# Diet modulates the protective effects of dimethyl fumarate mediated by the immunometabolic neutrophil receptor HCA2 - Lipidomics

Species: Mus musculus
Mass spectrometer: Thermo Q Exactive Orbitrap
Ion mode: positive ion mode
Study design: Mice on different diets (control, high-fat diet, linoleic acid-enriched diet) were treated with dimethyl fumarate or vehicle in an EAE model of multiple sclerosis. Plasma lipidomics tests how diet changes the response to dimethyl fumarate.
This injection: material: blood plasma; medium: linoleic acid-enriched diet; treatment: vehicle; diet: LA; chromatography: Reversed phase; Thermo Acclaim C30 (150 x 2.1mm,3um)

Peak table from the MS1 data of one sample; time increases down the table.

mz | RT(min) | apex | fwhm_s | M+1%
1578.472 | 22.44 | 5.8e5 | 17 | -
955.862 | 22.44 | 5.6e5 | 26 | -
1066.975 | 22.44 | 5.5e5 | 20 | 93
1187.089 | 22.44 | 5.5e5 | 23 | -
1166.031 | 22.44 | 4.3e5 | 11 | 63
621.620 | 22.48 | 1.7e7 | 11 | 46
894.889 | 22.48 | 1.4e7 | 11 | 62
899.844 | 22.48 | 1.2e7 | 14 | 62
1016.962 | 22.48 | 1.2e7 | 14 | 69
649.650 | 22.48 | 4.3e6 | 14 | 45
1021.917 | 22.48 | 3.2e6 | 11 | 69
877.863 | 22.48 | 1.2e6 | 9 | 69
876.873 | 22.48 | 4.2e5 | 14 | -
946.864 | 22.48 | 4.1e5 | 17 | -
990.947 | 22.53 | 1.7e7 | 14 | 72
995.902 | 22.53 | 5.0e6 | 14 | 68
1042.977 | 22.53 | 2.7e6 | 14 | 73
1047.933 | 22.53 | 8.6e5 | 14 | 67
1068.993 | 22.53 | 8.2e5 | 14 | -
899.793 | 22.53 | 3.7e5 | 14 | -
972.881 | 22.53 | 3.1e5 | 17 | 66
965.935 | 22.58 | 2.3e6 | 14 | 34
969.887 | 22.58 | 1.1e6 | 14 | 66
920.849 | 22.58 | 8.0e5 | 28 | 50
934.921 | 22.58 | 7.2e5 | 14 | 68
890.895 | 22.58 | 7.2e5 | 17 | 63
939.876 | 22.58 | 5.9e5 | 11 | 61
895.849 | 22.58 | 4.9e5 | 18 | 65
1119.069 | 22.63 | 4.0e5 | 9 | 80
1331.257 | 22.66 | 2.7e6 | 9 | 109
1004.964 | 22.66 | 2.6e6 | 13 | 71
1030.980 | 22.66 | 2.2e6 | 14 | 73
1009.919 | 22.66 | 8.3e5 | 13 | 70
1056.995 | 22.66 | 7.6e5 | 14 | 70
1035.935 | 22.66 | 7.4e5 | 11 | 73
913.861 | 22.66 | 6.4e5 | 12 | 67
1337.215 | 22.66 | 6.3e5 | 9 | 60
908.906 | 22.66 | 5.7e5 | 12 | 63
1215.126 | 22.66 | 5.2e5 | 13 | 83
1121.025 | 22.66 | 4.2e5 | 15 | 75
1093.053 | 22.66 | 3.9e5 | 8 | 77
974.953 | 22.71 | 1.4e6 | 15 | 70
1189.111 | 22.71 | 1.1e6 | 12 | 83
979.908 | 22.71 | 9.8e5 | 12 | 72
1194.065 | 22.71 | 4.0e5 | 12 | 75
1095.009 | 22.71 | 3.8e5 | 21 | 79
675.668 | 22.74 | 1.6e6 | 12 | 49
931.910 | 22.74 | 3.5e5 | 12 | 69
651.611 | 22.74 | 3.2e5 | 12 | 49
948.937 | 22.76 | 4.0e6 | 12 | 69
953.891 | 22.76 | 3.3e6 | 12 | 66
1044.995 | 22.80 | 9.6e6 | 11 | 74
927.875 | 22.80 | 4.0e6 | 10 | 61
1071.010 | 22.80 | 3.7e6 | 14 | 73
922.921 | 22.80 | 3.6e6 | 10 | 67
649.652 | 22.80 | 3.5e6 | 11 | 48
1049.949 | 22.80 | 3.3e6 | 11 | 69
1097.025 | 22.80 | 1.4e6 | 11 | 73
1075.965 | 22.80 | 1.2e6 | 14 | 84
1101.981 | 22.80 | 4.9e5 | 11 | 66
905.896 | 22.80 | 3.2e5 | 8 | 67
1018.979 | 22.83 | 8.2e6 | 10 | 71
1023.934 | 22.83 | 2.7e6 | 10 | 66
677.683 | 22.83 | 8.6e5 | 10 | 53
927.820 | 22.86 | 1.0e6 | 10 | 66
901.899 | 22.86 | 9.5e5 | 10 | 63
923.876 | 22.86 | 5.8e5 | 10 | 54
922.866 | 22.86 | 5.8e5 | 10 | -
992.963 | 22.90 | 1.0e6 | 12 | 65
953.836 | 22.90 | 6.1e5 | 16 | 69
918.926 | 22.90 | 5.8e5 | 12 | 69
948.881 | 22.90 | 4.9e5 | 20 | 69
1123.041 | 22.90 | 4.4e5 | 20 | 83
997.919 | 22.90 | 3.2e5 | 12 | 76
1059.011 | 22.93 | 2.1e6 | 10 | 75
1085.026 | 22.93 | 1.0e6 | 12 | 85
1063.966 | 22.93 | 8.0e5 | 10 | 75
1243.158 | 22.93 | 7.8e5 | 12 | 95
1399.319 | 22.93 | 3.7e5 | 8 | 108
1089.981 | 22.93 | 3.7e5 | 12 | 71
1111.042 | 22.93 | 3.1e5 | 12 | 78
1032.995 | 22.97 | 1.1e6 | 12 | 72
1217.142 | 22.97 | 1.0e6 | 12 | 82
1149.056 | 22.97 | 3.9e5 | 13 | 79
1222.094 | 23.00 | 4.7e5 | 13 | 82
1037.950 | 23.00 | 4.3e5 | 12 | 71
1103.996 | 23.06 | 1.9e6 | 12 | 76
981.922 | 23.06 | 9.2e5 | 10 | 74
1073.026 | 23.09 | 9.7e6 | 10 | 75
1099.041 | 23.09 | 4.8e6 | 12 | 79
1077.981 | 23.09 | 3.6e6 | 10 | 78
976.967 | 23.09 | 1.0e6 | 10 | 67
1130.011 | 23.09 | 5.1e5 | 10 | 79
1247.094 | 23.09 | 4.1e5 | 10 | 104
1047.010 | 23.11 | 4.7e6 | 11 | 73
1125.056 | 23.11 | 1.4e6 | 10 | 79
950.951 | 23.11 | 1.2e6 | 11 | 66
677.683 | 23.11 | 8.5e5 | 8 | 54
316.188 | 23.11 | 4.6e5 | 874 | -
1051.965 | 23.14 | 1.5e6 | 11 | 78
955.906 | 23.14 | 9.7e5 | 11 | 74
972.972 | 23.14 | 3.4e5 | 11 | 70
1113.057 | 23.20 | 1.1e6 | 11 | 85
929.930 | 23.20 | 7.3e5 | 10 | 67
1020.994 | 23.20 | 5.9e5 | 13 | 72
946.957 | 23.20 | 5.0e5 | 10 | 72
1118.011 | 23.20 | 4.7e5 | 11 | 83
951.908 | 23.20 | 4.6e5 | 10 | 67
1151.071 | 23.20 | 3.7e5 | 16 | 79
1087.041 | 23.24 | 2.0e6 | 9 | 78
1271.189 | 23.24 | 8.3e5 | 9 | 88
1091.996 | 23.24 | 8.1e5 | 9 | 75
955.850 | 23.24 | 6.0e5 | 9 | 70
1276.139 | 23.24 | 3.8e5 | 14 | 91
950.895 | 23.24 | 3.1e5 | 14 | -
1245.172 | 23.27 | 8.1e5 | 11 | 85
1061.025 | 23.30 | 6.0e5 | 13 | 74
1250.125 | 23.30 | 3.4e5 | 13 | 101
1127.072 | 23.36 | 3.9e6 | 12 | 81
1132.027 | 23.38 | 1.7e6 | 12 | 82
1101.057 | 23.41 | 7.0e6 | 11 | 79
1106.012 | 23.41 | 3.1e6 | 11 | 82
1153.087 | 23.41 | 4.2e5 | 13 | 85
1004.998 | 23.41 | 3.1e5 | 11 | 69
1075.041 | 23.47 | 1.8e6 | 13 | 79
1079.997 | 23.47 | 7.7e5 | 11 | 77
1299.220 | 23.55 | 7.6e5 | 11 | 94
1304.175 | 23.55 | 4.0e5 | 11 | 80
1141.088 | 23.55 | 4.0e5 | 11 | 89
957.961 | 23.55 | 3.8e5 | 10 | 72
974.988 | 23.55 | 3.1e5 | 10 | 68
1115.073 | 23.60 | 7.0e5 | 10 | 80
1273.205 | 23.60 | 4.8e5 | 11 | 94
369.352 | 23.73 | 3.4e6 | 7 | 29
690.621 | 23.73 | 1.4e6 | 7 | 51
1155.104 | 23.73 | 1.3e6 | 11 | 85
666.620 | 23.73 | 1.0e6 | 7 | 53
904.833 | 23.73 | 9.8e5 | 7 | 54
671.576 | 23.73 | 6.3e5 | 7 | 49
1160.059 | 23.73 | 5.6e5 | 11 | 80
696.579 | 23.73 | 5.0e5 | 47 | 51
879.817 | 23.73 | 4.2e5 | 7 | -
1129.088 | 23.77 | 2.3e6 | 10 | 87
1134.043 | 23.80 | 1.0e6 | 10 | 84
1103.072 | 23.82 | 6.0e5 | 12 | 76
1327.251 | 23.90 | 3.9e5 | 11 | 96
1157.119 | 24.17 | 5.6e5 | 12 | 87
671.575 | 24.61 | 5.4e5 | 8 | 42
370.355 | 24.61 | 5.3e5 | 6 | -
904.833 | 24.98 | 6.4e5 | 7 | 63
788.617 | 24.98 | 4.8e5 | 6 | 44
1501.421 | 25.36 | 4.9e5 | 12 | 122
1529.453 | 25.90 | 3.9e5 | 11 | 123
876.799 | 26.89 | 7.7e6 | 5 | 61
848.768 | 26.89 | 3.9e6 | 5 | 62
850.783 | 26.89 | 3.3e6 | 5 | 52
881.755 | 26.89 | 2.3e6 | 5 | 62
874.784 | 26.89 | 2.3e6 | 5 | 60
822.753 | 26.89 | 2.2e6 | 5 | 56
902.815 | 26.89 | 1.9e6 | 5 | 62
577.518 | 26.89 | 1.8e6 | 5 | 45
904.829 | 26.89 | 1.5e6 | 5 | 54
853.724 | 26.89 | 1.3e6 | 5 | 58
794.721 | 26.89 | 1.3e6 | 5 | 52
369.350 | 26.89 | 1.2e6 | 5 | 26
695.572 | 26.89 | 1.2e6 | 5 | 51
820.737 | 26.89 | 1.1e6 | 5 | 60
855.738 | 26.89 | 9.7e5 | 5 | 56
900.799 | 26.89 | 8.8e5 | 5 | 67
603.532 | 26.89 | 8.4e5 | 5 | 40
740.674 | 26.89 | 8.3e5 | 8 | -
549.486 | 26.89 | 8.3e5 | 5 | -
766.690 | 26.89 | 7.8e5 | 5 | -
827.708 | 26.89 | 7.6e5 | 5 | 59
879.740 | 26.89 | 7.6e5 | 5 | 57
690.617 | 26.89 | 7.3e5 | 5 | 52
846.753 | 26.89 | 6.5e5 | 5 | -
495.439 | 26.89 | 6.1e5 | 8 | -
898.784 | 26.89 | 5.7e5 | 5 | -
768.705 | 26.89 | 5.6e5 | 5 | -
872.768 | 26.89 | 5.3e5 | 5 | -
521.455 | 26.89 | 5.2e5 | 5 | -
907.771 | 26.89 | 5.1e5 | 5 | 70
799.676 | 26.89 | 5.1e5 | 5 | 50
575.501 | 26.89 | 5.0e5 | 5 | -
671.573 | 26.89 | 4.9e5 | 5 | 49
788.615 | 26.89 | 4.7e5 | 5 | 54
523.471 | 26.89 | 4.5e5 | 5 | -
786.600 | 26.89 | 4.2e5 | 5 | 42
825.693 | 26.89 | 3.8e5 | 5 | 49
551.503 | 26.89 | 3.8e5 | 5 | -
829.796 | 26.89 | 3.7e5 | 7 | 54
905.757 | 26.89 | 3.5e5 | 5 | 59
876.800 | 28.22 | 3.8e6 | 6 | 60
881.756 | 28.22 | 1.7e6 | 6 | 58
848.769 | 28.22 | 1.6e6 | 6 | 59
850.784 | 28.22 | 1.6e6 | 6 | 54
874.785 | 28.22 | 1.1e6 | 6 | 59
902.816 | 28.22 | 1.1e6 | 6 | 60
695.573 | 28.22 | 1.0e6 | 6 | 50
822.754 | 28.22 | 9.3e5 | 6 | 53
904.830 | 28.22 | 8.5e5 | 6 | 55
853.725 | 28.22 | 7.7e5 | 6 | 56
855.740 | 28.22 | 7.3e5 | 6 | 47
577.518 | 28.22 | 7.2e5 | 6 | 40
369.351 | 28.22 | 6.2e5 | 6 | 31
788.615 | 28.22 | 6.0e5 | 6 | 49
786.600 | 28.22 | 5.4e5 | 6 | 46
879.741 | 28.22 | 5.2e5 | 6 | 58
900.801 | 28.22 | 4.9e5 | 6 | 58
794.722 | 28.22 | 4.8e5 | 6 | 46
827.709 | 28.22 | 4.5e5 | 6 | 51
907.772 | 28.22 | 4.5e5 | 6 | 61
820.738 | 28.22 | 4.4e5 | 6 | 49
690.618 | 28.22 | 3.9e5 | 6 | 52
766.691 | 28.22 | 3.3e5 | 6 | -
671.573 | 28.22 | 3.3e5 | 6 | -
603.532 | 28.22 | 3.1e5 | 6 | 46
760.585 | 28.22 | 3.1e5 | 6 | 47
876.801 | 35.95 | 4.9e5 | 6 | 60
464.465 | 36.13 | 5.7e5 | 434 | -
492.496 | 36.13 | 5.2e5 | 430 | -
552.554 | 36.22 | 5.1e5 | 435 | -
524.522 | 36.29 | 4.6e5 | 406 | -
580.585 | 36.39 | 3.5e5 | 422 | -
876.799 | 36.69 | 4.9e5 | 5 | 64
881.755 | 36.69 | 3.8e5 | 10 | -
566.887 | 36.73 | 9.6e5 | 9 | 8
988.827 | 36.73 | 9.4e5 | 9 | 19
920.840 | 36.73 | 9.2e5 | 9 | 15
256.299 | 36.73 | 9.0e5 | 9 | 20
716.878 | 36.73 | 8.8e5 | 9 | 12
580.903 | 36.73 | 8.7e5 | 9 | 8
702.862 | 36.73 | 8.7e5 | 9 | 10
852.852 | 36.73 | 8.7e5 | 9 | 14
634.875 | 36.73 | 8.6e5 | 9 | 10
430.913 | 36.73 | 8.1e5 | 9 | 9
648.890 | 36.73 | 7.9e5 | 9 | 11
784.865 | 36.73 | 7.7e5 | 9 | 12
498.900 | 36.73 | 7.6e5 | 9 | 9
1056.815 | 36.73 | 7.5e5 | 9 | 18
906.824 | 36.73 | 7.1e5 | 9 | 13
1124.802 | 36.73 | 6.7e5 | 9 | 19
444.928 | 36.73 | 6.7e5 | 9 | 8
770.849 | 36.73 | 6.7e5 | 9 | 15
974.811 | 36.73 | 6.6e5 | 9 | 19
838.836 | 36.73 | 6.6e5 | 9 | 13
512.915 | 36.73 | 6.0e5 | 9 | 11
1192.789 | 36.73 | 5.9e5 | 9 | 20
1042.798 | 36.73 | 5.7e5 | 9 | 16
934.856 | 36.73 | 4.4e5 | 9 | 15
866.868 | 36.73 | 4.4e5 | 9 | 16
1070.831 | 36.73 | 4.4e5 | 9 | 16
1002.844 | 36.73 | 4.3e5 | 9 | 8
1260.777 | 36.73 | 4.2e5 | 9 | 26
1110.786 | 36.73 | 4.0e5 | 9 | 16
730.893 | 36.73 | 3.4e5 | 10 | -
1178.772 | 36.73 | 3.3e5 | 9 | -
798.881 | 36.73 | 3.3e5 | 9 | -
353.026 | 36.78 | 3.5e5 | 6 | -
331.045 | 36.81 | 4.1e5 | 8 | -
